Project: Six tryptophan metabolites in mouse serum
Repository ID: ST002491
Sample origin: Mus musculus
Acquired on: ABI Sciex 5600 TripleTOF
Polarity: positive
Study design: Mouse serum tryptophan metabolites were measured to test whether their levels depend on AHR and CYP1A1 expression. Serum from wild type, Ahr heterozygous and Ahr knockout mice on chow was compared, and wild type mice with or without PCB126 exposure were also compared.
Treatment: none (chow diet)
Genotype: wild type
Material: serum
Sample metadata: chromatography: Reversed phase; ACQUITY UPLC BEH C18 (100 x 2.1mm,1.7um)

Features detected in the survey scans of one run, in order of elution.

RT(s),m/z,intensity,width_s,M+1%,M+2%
575,283.151,6.6e4,8,-,-
575,243.159,1.8e4,10,14,-
575,261.169,1.3e4,8,-,-
575,314.080,2.3e3,13,-,-
575,305.133,2.1e3,10,-,-
575,306.227,2.0e3,10,-,-
575,565.295,1.7e3,13,-,-
575,157.085,1.7e3,10,-,-
575,355.106,1.7e3,18,-,-
583,284.155,1.1e4,8,4,-
583,327.177,2.4e3,16,-,-
585,199.132,2.7e4,10,-,-
585,239.125,1.9e4,10,-,-
585,153.127,6.4e3,10,-,-
585,311.081,6.1e3,10,30,-
585,135.116,3.1e3,13,-,-
585,181.122,1.4e3,10,-,-
593,185.116,1.5e3,10,-,-
598,213.109,7.3e3,10,10,-
604,211.132,2.5e3,13,-,-
604,233.114,2.3e3,13,-,-
606,972.250,2.2e3,8,-,-
606,972.140,1.8e3,10,-,-
609,930.265,8.0e3,10,-,-
609,930.367,6.4e3,10,-,-
609,930.467,6.1e3,10,-,-
609,930.166,5.3e3,10,62,-
609,845.787,4.8e3,10,-,-
609,845.697,3.9e3,10,-,-
609,845.879,3.9e3,10,-,-
609,930.067,3.9e3,10,123,-
609,383.167,3.3e3,8,-,-
609,845.606,2.8e3,10,-,-
609,930.769,2.1e3,10,-,-
609,845.515,1.6e3,8,-,-
609,846.152,1.6e3,10,-,-
619,361.185,2.1e3,13,-,-
622,277.040,4.5e3,8,-,-
622,311.145,1.8e3,13,-,-
624,970.252,2.8e4,10,-,-
624,970.363,2.5e4,10,-,-
624,970.473,2.0e4,10,-,-
624,970.585,1.9e4,10,-,-
624,970.696,1.7e4,10,-,-
624,970.808,1.5e4,13,-,-
624,970.919,1.0e4,10,5,54
624,970.141,6.6e3,10,70,-
624,971.029,6.1e3,18,-,-
624,873.529,6.0e3,10,-,-
624,873.628,5.9e3,10,-,-
624,873.728,5.4e3,10,-,-
624,972.807,5.3e3,10,-,-
624,873.429,4.4e3,13,-,-
624,873.327,4.4e3,10,73,-
624,972.695,4.0e3,13,112,-
624,973.140,3.5e3,13,-,-
624,873.228,2.8e3,13,-,-
624,969.916,2.7e3,18,-,-
624,972.583,2.7e3,10,201,-
624,875.727,2.4e3,8,-,-
624,988.260,2.2e3,10,-,-
624,875.628,2.1e3,21,-,-
624,988.706,1.9e3,13,-,-
624,873.929,1.9e3,8,-,-
624,972.476,1.8e3,10,73,-
624,975.251,1.5e3,10,-,-
624,975.137,1.4e3,21,116,-
627,970.029,5.5e3,10,-,-
629,383.167,3.8e3,21,-,-
629,948.799,3.2e3,13,-,-
629,319.161,1.6e3,16,-,-
632,968.248,4.9e3,13,48,-
635,968.582,1.5e4,13,-,-
635,968.471,1.4e4,10,-,-
635,968.804,1.2e4,13,-,-
635,968.359,1.1e4,13,112,-
635,968.915,8.6e3,10,-,-
635,871.724,5.9e3,10,-,-
635,871.825,5.3e3,13,-,-
635,969.138,3.8e3,13,-,-
635,968.136,3.7e3,16,-,-
635,872.126,3.0e3,13,-,-
635,971.250,2.8e3,18,-,-
635,871.524,2.3e3,13,-,-
635,971.363,1.9e3,18,-,-
635,974.577,1.5e3,18,96,-
635,974.460,1.4e3,16,96,-
640,297.167,1.0e5,8,-,-
640,257.174,2.6e4,8,-,-
640,275.185,2.5e4,8,-,-
640,299.173,1.6e3,13,-,-
650,297.167,2.7e4,10,18,-
650,257.174,1.2e4,10,14,-
653,982.362,7.8e3,8,-,-
653,397.182,7.5e3,10,15,-
653,981.915,5.1e3,8,176,-
653,981.803,4.7e3,8,198,-
653,441.209,3.8e3,10,-,-
653,213.148,3.0e3,13,-,-
653,982.698,2.0e3,8,-,-
